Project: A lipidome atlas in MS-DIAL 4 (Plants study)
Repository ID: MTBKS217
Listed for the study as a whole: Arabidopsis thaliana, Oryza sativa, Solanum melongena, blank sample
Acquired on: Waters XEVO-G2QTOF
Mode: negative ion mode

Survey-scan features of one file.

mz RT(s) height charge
110.0383 494 4.6e2 -
257.8187 494 3.0e2 -
127.0527 494 2.9e2 -
691.4294 494 2.5e2 -
997.8072 495 5.4e2 1
231.9334 495 4.9e2 -
195.8076 495 2.8e2 -
187.9427 495 4.3e2 -
148.0506 495 4.2e2 -
573.5238 495 5.7e2 -
734.4642 495 2.5e2 -
144.8818 495 5.6e2 -
257.8260 495 3.1e2 -
142.8822 496 5.0e2 -
320.7139 496 3.6e2 -
102.9343 496 2.8e2 -
697.4813 496 6.6e2 -
985.8133 496 4.6e2 -
219.8444 496 4.3e2 -
146.9637 496 2.6e2 -
134.0369 497 3.9e2 -
987.8194 497 2.6e2 -
694.4594 497 4.0e2 -
159.8914 497 3.3e2 -
756.4552 497 3.0e2 -
111.0176 497 2.4e2 -
197.8101 497 3.3e2 -
221.8394 497 3.2e2 -
148.0531 497 2.7e2 -
672.4738 498 5.3e2 1
150.0673 498 3.1e2 -
204.9395 498 3.0e2 -
159.9769 498 7.0e2 -
986.8241 498 4.0e2 -
1122.8817 498 2.6e2 -
150.0705 498 3.0e2 -
691.4391 498 2.8e2 -
124.0518 499 4.7e2 -
939.5518 499 2.4e2 -
152.0479 499 2.6e2 -
199.8077 499 2.5e2 -
148.0509 500 3.0e2 -
696.4774 500 6.2e2 -
159.9741 500 4.8e2 1
110.0416 500 3.3e2 -
694.4733 500 2.6e2 -
144.8780 500 2.4e2 -
573.5273 500 3.4e2 -
245.9456 500 3.2e2 -
320.7193 500 2.6e2 -
127.0520 501 3.7e2 -
148.0553 501 2.7e2 -
144.8827 501 5.0e2 -
257.8196 501 3.6e2 -
226.9021 501 2.4e2 -
101.9334 502 4.5e2 -
123.0569 502 3.2e2 -
195.8087 502 3.4e2 -
670.4602 502 3.0e2 -
136.0495 502 3.1e2 -
201.9616 502 2.7e2 -
107.0256 502 2.8e2 -
137.0357 502 2.5e2 -
159.8919 503 2.9e2 -
124.0501 503 5.8e2 -
697.4899 503 5.8e2 -
231.9306 503 3.9e2 -
197.8063 503 3.4e2 -
226.8977 503 2.5e2 -
160.8914 503 2.5e2 -
162.8923 503 3.3e2 -
150.0650 503 2.8e2 -
699.4908 503 2.7e2 -
138.0677 503 2.5e2 -
108.0563 503 5.1e2 -
694.4523 504 2.6e2 -
146.9643 504 2.5e2 -
939.5447 504 2.9e2 -
123.0557 504 4.2e2 -
136.0518 504 2.7e2 -
144.9217 505 3.3e2 -
137.0098 505 2.5e2 -
669.4510 505 7.8e2 -
231.9363 505 4.8e2 -
219.8450 506 3.5e2 -
159.9741 506 5.1e2 -
1145.9147 506 2.9e2 -
122.0360 506 2.7e2 -
102.9334 506 2.5e2 -
106.0408 507 5.0e2 -
697.4806 507 4.4e2 -
107.0234 507 3.6e2 -
127.0486 507 3.0e2 -
125.0331 507 2.6e2 -
197.8096 507 4.9e2 -
136.0486 507 2.5e2 -
110.0340 507 3.2e2 -
148.0486 507 2.8e2 -
146.9671 507 2.7e2 -
699.4923 507 2.5e2 -
162.8921 508 2.6e2 -
195.8124 508 2.9e2 -
669.4550 508 6.7e2 -
144.8809 508 5.8e2 -
187.9421 508 4.8e2 -
696.4685 508 4.7e2 -
697.4724 508 4.5e2 -
136.0511 509 4.3e2 -
134.0390 509 4.0e2 -
144.9225 509 3.6e2 -
226.9009 510 3.3e2 -
245.9460 510 2.9e2 -
322.7146 510 3.6e2 -
698.4823 510 2.7e2 1
1000.8293 510 4.3e2 -
124.0486 510 3.3e2 -
670.4615 510 3.1e2 -
162.8914 510 3.3e2 -
137.0058 510 2.8e2 -
120.0565 510 2.6e2 -
672.4658 511 4.7e2 -
180.8602 511 2.6e2 -
257.8202 511 6.0e2 -
110.0329 511 3.4e2 -
187.9391 512 3.6e2 -
182.8596 512 2.7e2 -
819.5274 512 2.4e2 -
697.4814 512 4.9e2 -
150.0658 512 3.3e2 -
136.0511 512 2.6e2 -
693.4558 512 7.1e2 -
939.5463 512 5.2e2 -
142.8830 512 4.3e2 -
197.8076 512 4.0e2 -
952.5161 512 3.7e2 -
139.0088 512 3.0e2 -
123.0546 513 4.5e2 -
257.8167 513 4.1e2 -
732.4477 513 2.5e2 -
672.4747 513 5.9e2 -
999.8230 513 4.6e2 -
940.5299 513 2.5e2 -
110.0383 513 3.8e2 -
951.5176 514 4.9e2 -
146.9667 514 5.2e2 -
697.4910 514 5.1e2 -
122.0360 514 2.5e2 -
221.8434 514 3.0e2 -
187.9423 515 4.6e2 -
231.9333 515 4.4e2 -
573.5273 515 2.8e2 -
793.4431 515 3.5e2 -
159.9777 515 8.2e2 -
162.8927 515 3.3e2 -
110.0390 516 3.2e2 -
113.0021 516 2.6e2 -
187.9389 516 4.0e2 -
144.9221 516 3.6e2 -
694.4534 516 3.4e2 -
670.4601 516 2.9e2 -
673.4806 516 2.5e2 -
124.0512 516 5.1e2 -
136.0528 517 3.4e2 -
101.9309 517 4.0e2 -
182.8398 517 2.6e2 -
197.8075 518 4.8e2 -
231.9326 518 3.0e2 -
257.8209 518 2.4e2 -
320.7188 518 2.8e2 -
136.0495 518 5.3e2 -
152.0473 518 2.8e2 -
219.8437 519 4.1e2 -
697.4874 519 3.9e2 -
134.0366 519 3.4e2 -
939.5272 519 5.6e2 -
819.5322 519 3.5e2 -
951.5149 519 4.0e2 -
197.8059 519 3.9e2 -
231.9306 519 3.5e2 -
756.4421 520 3.7e2 -
673.4719 520 2.8e2 -
127.0476 520 2.7e2 -
257.8244 521 2.9e2 -
696.4789 521 5.3e2 -
144.8801 521 4.1e2 -
255.8210 521 3.8e2 -
121.0398 521 2.8e2 -
110.0355 521 2.4e2 -
669.4564 522 6.2e2 -
219.8483 522 3.7e2 -
156.9811 522 3.3e2 -
697.4784 522 4.9e2 -
137.0122 522 3.3e2 -
322.7156 522 2.9e2 -
939.5526 522 2.9e2 -
142.8821 523 4.8e2 -
231.9338 523 5.9e2 -
693.4469 523 4.6e2 -
672.4697 524 5.5e2 -
673.4838 524 2.9e2 -
127.0512 524 4.2e2 -
938.5259 524 4.1e2 -
255.8222 524 3.2e2 -
130.9946 524 3.1e2 -
197.8019 524 2.8e2 -
1149.9218 524 2.6e2 -
101.9340 524 4.7e2 -
137.0102 524 2.7e2 -
257.8179 525 3.6e2 -
219.8456 525 3.6e2 -
148.0496 525 2.6e2 -
124.0506 525 3.6e2 -
573.5214 525 3.9e2 -
938.5339 525 3.5e2 -
693.4474 526 6.4e2 -
195.8094 526 2.9e2 -
102.9312 526 2.7e2 -
159.9772 526 6.4e2 -
106.0411 526 4.8e2 -
231.9302 526 4.1e2 -
224.8959 526 3.4e2 -
146.9637 526 3.9e2 -
739.4511 526 2.9e2 -
245.9439 526 2.7e2 -
160.9772 527 2.9e2 -
485.2811 527 3.1e2 -
144.8801 527 4.7e2 -
187.9429 527 4.2e2 -
120.0572 528 3.7e2 -
150.0620 528 3.4e2 -
134.0350 528 4.4e2 -
231.9344 528 3.8e2 -
255.8237 528 3.2e2 -
112.9849 528 2.4e2 -
197.8100 529 4.6e2 -
106.0411 529 4.9e2 -
127.0530 529 2.8e2 -
112.9988 529 2.6e2 -
693.4546 529 7.2e2 -
231.9314 529 4.8e2 -
696.4795 529 3.9e2 -
195.8112 529 3.2e2 -
144.8829 529 4.6e2 -
673.4753 529 3.9e2 -
107.0241 529 3.2e2 -
322.7153 529 3.2e2 -
670.4476 529 3.1e2 -
148.0491 529 2.4e2 -
150.0656 530 5.5e2 -
672.4719 530 4.8e2 -
739.4424 530 3.4e2 -
485.2867 530 3.1e2 -
160.8927 530 2.8e2 -
951.5114 530 5.9e2 -
142.8834 530 4.5e2 -
255.8185 530 3.6e2 -
145.0516 530 2.8e2 -
124.0510 530 6.2e2 -
137.0082 532 2.4e2 -
219.8461 532 2.8e2 -
101.9338 532 4.2e2 -
257.8178 532 3.1e2 -
937.5379 532 3.0e2 -
939.5478 532 2.4e2 -
673.4839 532 3.7e2 -
159.9768 533 4.7e2 -
696.4783 533 3.7e2 -
102.9322 533 3.0e2 -
107.0213 533 2.8e2 -
136.0495 533 2.8e2 -
691.4362 533 2.4e2 -
121.0398 533 2.5e2 -
669.4493 533 7.4e2 1
148.0515 533 2.9e2 -
937.5265 534 4.4e2 -
697.4850 534 2.8e2 -
257.8215 534 3.7e2 -
694.4391 534 3.6e2 -
134.8951 534 3.2e2 -
195.8050 534 2.7e2 -
136.0519 535 4.2e2 -
221.8408 535 3.4e2 -
938.5384 535 5.2e2 1
144.8813 536 5.8e2 -
669.4573 536 8.2e2 -
673.4751 536 3.2e2 -
125.0364 536 3.5e2 -
112.9978 537 2.9e2 -
758.4586 537 2.4e2 -
245.9469 537 3.4e2 -
148.0494 537 3.0e2 -
322.7126 537 2.9e2 -
672.4780 537 4.2e2 -
123.0546 537 4.2e2 -
187.9439 537 4.0e2 -
110.0415 537 3.0e2 -
187.9405 538 4.9e2 -
257.8165 538 4.4e2 -
162.8935 538 2.4e2 -
102.9320 538 2.4e2 -
116.9274 538 2.5e2 -
951.5233 538 2.5e2 -
134.0383 538 2.5e2 -
672.4705 539 5.8e2 -
377.2699 539 2.7e2 -
136.0532 539 4.8e2 -
144.9250 539 3.5e2 -
121.0403 539 2.6e2 -
693.4495 539 6.3e2 -
231.9319 539 4.9e2 -
938.5423 539 4.7e2 -
697.4757 540 6.8e2 -
159.9760 540 4.7e2 -
142.8823 540 3.3e2 -
1027.8484 540 3.6e2 -
199.8053 541 2.6e2 -
219.8444 541 3.5e2 -
322.7204 541 2.7e2 -
106.0421 541 5.1e2 -
123.0565 541 4.1e2 -
144.8807 542 4.3e2 -
320.7193 542 2.7e2 -
144.8835 542 4.3e2 -
110.0366 542 3.4e2 -
102.9349 542 3.2e2 -
697.4822 542 5.2e2 -
142.8846 542 3.5e2 -
696.4675 542 5.7e2 -
937.5381 542 4.8e2 -
255.8226 542 4.0e2 -
187.9431 542 3.8e2 -
245.9512 542 3.8e2 -
146.9670 542 2.5e2 -
938.5575 543 3.6e2 1
159.8924 543 2.8e2 -
138.0656 543 3.2e2 -
150.0669 543 5.6e2 -
673.4786 543 3.5e2 -
197.8038 544 3.5e2 -
1027.8422 544 3.4e2 -
258.9010 544 2.9e2 -
160.8893 544 3.1e2 -
106.0401 544 5.2e2 -
134.0364 544 3.9e2 -
937.5247 545 6.8e2 -
939.5353 545 4.0e2 -
195.8108 545 2.7e2 -
136.0514 545 4.8e2 -
101.9328 545 3.5e2 -
110.0362 546 4.3e2 -
127.0531 546 5.0e2 -
146.9648 546 4.2e2 -
257.8189 546 2.9e2 -
938.5315 546 2.9e2 -
121.0424 547 2.9e2 -
159.9767 547 4.9e2 -
245.9477 547 3.4e2 -
162.8368 547 3.0e2 -
669.4600 548 5.0e2 -
150.0669 548 3.1e2 -
734.4528 548 2.9e2 -
245.9532 548 3.1e2 -
670.4608 549 3.5e2 -
673.4729 549 3.4e2 -
107.0245 549 3.3e2 -
142.8790 549 3.4e2 -
137.0375 549 2.9e2 -
130.0424 549 2.9e2 -
139.0063 549 2.4e2 -
573.5219 549 3.7e2 -
197.8050 549 2.7e2 -
142.8862 550 3.2e2 -
195.8108 550 3.2e2 -
144.8807 550 4.8e2 -
696.4720 550 4.4e2 -
322.7154 550 3.2e2 -
160.8923 550 2.5e2 -
136.0491 550 4.0e2 -
134.0341 550 2.7e2 -
672.4750 550 6.1e2 -
951.5302 550 3.5e2 -
231.9342 551 5.7e2 -
187.9403 551 3.7e2 -
127.0480 551 2.6e2 -
691.4357 551 2.5e2 -
255.8179 551 2.6e2 -
144.8844 552 5.2e2 -
245.9482 552 3.5e2 -
112.9988 552 2.8e2 -
107.0233 552 4.9e2 -
951.5101 552 4.2e2 1
670.4597 552 4.0e2 -
102.9324 552 3.4e2 -
257.8209 552 3.3e2 -
201.9558 552 2.5e2 -
197.8083 553 4.2e2 -
148.0522 553 3.0e2 -
134.0364 553 3.9e2 -
696.4765 553 3.9e2 -
136.0528 553 4.7e2 -
